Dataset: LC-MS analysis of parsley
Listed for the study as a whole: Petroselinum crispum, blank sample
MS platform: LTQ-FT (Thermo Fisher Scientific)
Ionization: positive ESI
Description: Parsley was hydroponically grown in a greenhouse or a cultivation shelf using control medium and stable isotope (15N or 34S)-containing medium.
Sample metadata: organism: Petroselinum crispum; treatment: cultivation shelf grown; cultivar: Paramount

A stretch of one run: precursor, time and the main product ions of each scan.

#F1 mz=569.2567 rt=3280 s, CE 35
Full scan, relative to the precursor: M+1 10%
370.3604 <0.021> / 371.3812 <0.010> /
372.3660 <0.012> / 388.3641 <1.000> /
389.3234 <0.527> / 390.3376 <0.713> /
391.4547 <0.071> / 424.4603 <0.013> /
493.3567 <0.025> / 511.3459 <0.023> /
550.3589 <0.065> / 551.3723 <0.023>

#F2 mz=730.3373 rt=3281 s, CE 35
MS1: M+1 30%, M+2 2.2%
215.0584 <0.019> / 231.1321 <0.020> /
257.0832 <0.046> / 277.2271 <0.064> /
309.2321 <0.010> / 437.3118 <0.265> /
438.2996 <0.053> / 455.2379 <0.175> /
456.2737 <0.037> / 473.2111 <0.073> /
619.4184 <0.019> / 620.4224 <0.013> /
637.4456 <0.033> / 638.4345 <0.011> /
655.4341 <0.081> / 656.4579 <0.016> /
677.3440 <0.019> / 694.4202 <0.126> /
695.3734 <0.093> / 696.3137 <0.015> /
712.3747 <1.000> / 713.3672 <0.244>

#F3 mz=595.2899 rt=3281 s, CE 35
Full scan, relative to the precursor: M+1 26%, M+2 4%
406.4406 <0.012> / 445.3712 <0.016> /
466.4041 <0.063> / 470.3997 <0.032> /
487.3427 <0.848> / 488.1689 <0.021> /
505.2838 <0.582> / 518.4465 <0.024> /
535.3611 <1.000> / 577.3547 <0.068> /
578.4319 <0.351>

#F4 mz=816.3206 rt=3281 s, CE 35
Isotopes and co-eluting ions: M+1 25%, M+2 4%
565.4462 <0.011> / 593.4984 <0.017> /
594.4078 <0.032> / 610.6644 <0.033> /
611.3239 <0.044> / 612.3139 <0.025> /
650.5655 <0.025> / 651.4580 <0.032> /
667.4780 <0.050> / 668.4075 <0.194> /
669.3649 <0.217> / 685.2327 <0.087> /
686.2825 <0.488> / 687.3104 <0.317> /
722.3848 <0.018> / 723.4654 <0.024> /
740.3300 <0.021> / 741.4574 <0.016> /
779.5648 <0.015> / 780.3693 <0.039> /
797.3433 <0.225> / 798.3755 <1.000>

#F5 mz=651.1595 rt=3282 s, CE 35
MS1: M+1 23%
271.0453 <1.000> / 403.2314 <0.023> /
433.1135 <0.053> / 475.2240 <0.030> /
501.1650 <0.016> / 519.1474 <0.673> /
565.2020 <0.062> / 607.2418 <0.011> /
632.4633 <0.038> / 633.3925 <0.016>

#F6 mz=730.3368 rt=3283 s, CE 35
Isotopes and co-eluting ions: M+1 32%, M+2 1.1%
215.0999 <0.019> / 231.1348 <0.024> /
257.1449 <0.035> / 277.2660 <0.066> /
419.2898 <0.011> / 437.2779 <0.275> /
438.3012 <0.059> / 455.2253 <0.191> /
456.2733 <0.028> / 473.1711 <0.082> /
619.3824 <0.016> / 620.3749 <0.014> /
637.3623 <0.029> / 655.4496 <0.066> /
656.5269 <0.020> / 676.4448 <0.012> /
677.4065 <0.012> / 694.3672 <0.137> /
695.3542 <0.079> / 696.4363 <0.012> /
712.4038 <1.000> / 713.3976 <0.241>

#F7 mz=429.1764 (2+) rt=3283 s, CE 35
129.9696 <0.078> / 144.9779 <0.057> /
179.0225 <0.056> / 275.6435 <0.043> /
291.7151 <0.113> / 308.1997 <0.055> /
313.2482 <0.078> / 327.2429 <0.096> /
333.2756 <0.048> / 342.1628 <0.042> /
355.8154 <0.632> / 363.8639 <0.050> /
364.6992 <1.000> / 391.6530 <0.271> /
419.5717 <0.045> / 420.4221 <0.145> /
421.3940 <0.065> / 550.3366 <0.103> /
581.3746 <0.048> / 584.2565 <0.213> /
599.3924 <0.146> / 728.5092 <0.038>

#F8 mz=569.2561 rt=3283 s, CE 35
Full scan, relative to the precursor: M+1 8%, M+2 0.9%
370.3577 <0.018> / 372.4612 <0.014> /
388.3487 <1.000> / 389.3077 <0.583> /
390.3164 <0.720> / 391.2943 <0.097> /
424.2964 <0.013> / 493.4156 <0.029> /
511.4506 <0.027> / 550.3619 <0.067> /
551.4366 <0.025>

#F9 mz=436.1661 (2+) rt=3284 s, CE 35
130.0901 <0.020> / 298.6454 <0.015> /
308.1566 <0.091> / 320.0273 <0.023> /
362.7078 <1.000> / 370.9095 <0.029> /
371.6935 <0.266> / 392.2646 <0.021> /
398.7340 <0.142> / 414.0927 <0.030> /
417.2928 <0.074> / 418.3496 <0.047> /
419.4061 <0.014> / 426.5763 <0.096> /
427.4691 <0.061> / 564.3622 <0.032> /
566.3026 <0.018> / 590.2468 <0.033> /
595.4361 <0.039> / 613.3148 <0.021> /
719.2532 <0.039> / 742.4060 <0.026>

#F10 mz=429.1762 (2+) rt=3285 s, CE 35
129.9628 <0.056> / 145.0682 <0.059> /
179.0543 <0.044> / 291.7419 <0.134> /
300.2919 <0.034> / 308.2054 <0.071> /
313.2689 <0.073> / 318.3388 <0.031> /
327.2155 <0.118> / 333.2536 <0.032> /
355.7986 <0.590> / 364.6852 <1.000> /
391.7014 <0.291> / 411.3139 <0.036> /
419.6404 <0.033> / 420.5229 <0.106> /
421.3758 <0.071> / 550.2712 <0.115> /
581.3879 <0.064> / 584.2714 <0.166> /
599.2992 <0.117> / 728.3425 <0.039>

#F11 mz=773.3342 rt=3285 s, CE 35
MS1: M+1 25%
341.1697 <0.016> / 447.3574 <0.014> /
465.2709 <0.016> / 589.4185 <0.020> /
593.3004 <0.015> / 607.5287 <0.036> /
608.4158 <0.018> / 611.2748 <0.050> /
625.3181 <0.065> / 626.2800 <0.053> /
629.1602 <0.012> / 643.2963 <0.098> /
644.3362 <0.024> / 697.4637 <0.025> /
718.3005 <0.060> / 723.2248 <0.013> /
736.2191 <0.153> / 737.3515 <0.052> /
740.3577 <0.035> / 754.2371 <0.308> /
755.3660 <1.000>

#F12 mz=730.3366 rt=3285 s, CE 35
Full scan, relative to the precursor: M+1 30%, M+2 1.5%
215.1265 <0.021> / 231.0508 <0.017> /
257.1262 <0.044> / 277.2250 <0.075> /
309.2352 <0.011> / 437.2859 <0.287> /
438.3517 <0.061> / 455.2087 <0.200> /
456.2693 <0.032> / 473.2211 <0.085> /
474.3351 <0.011> / 619.3898 <0.014> /
620.3568 <0.012> / 637.4035 <0.044> /
655.4229 <0.084> / 656.5008 <0.019> /
676.5604 <0.011> / 677.3777 <0.013> /
694.3375 <0.139> / 695.3871 <0.077> /
712.4260 <1.000> / 713.3825 <0.220>
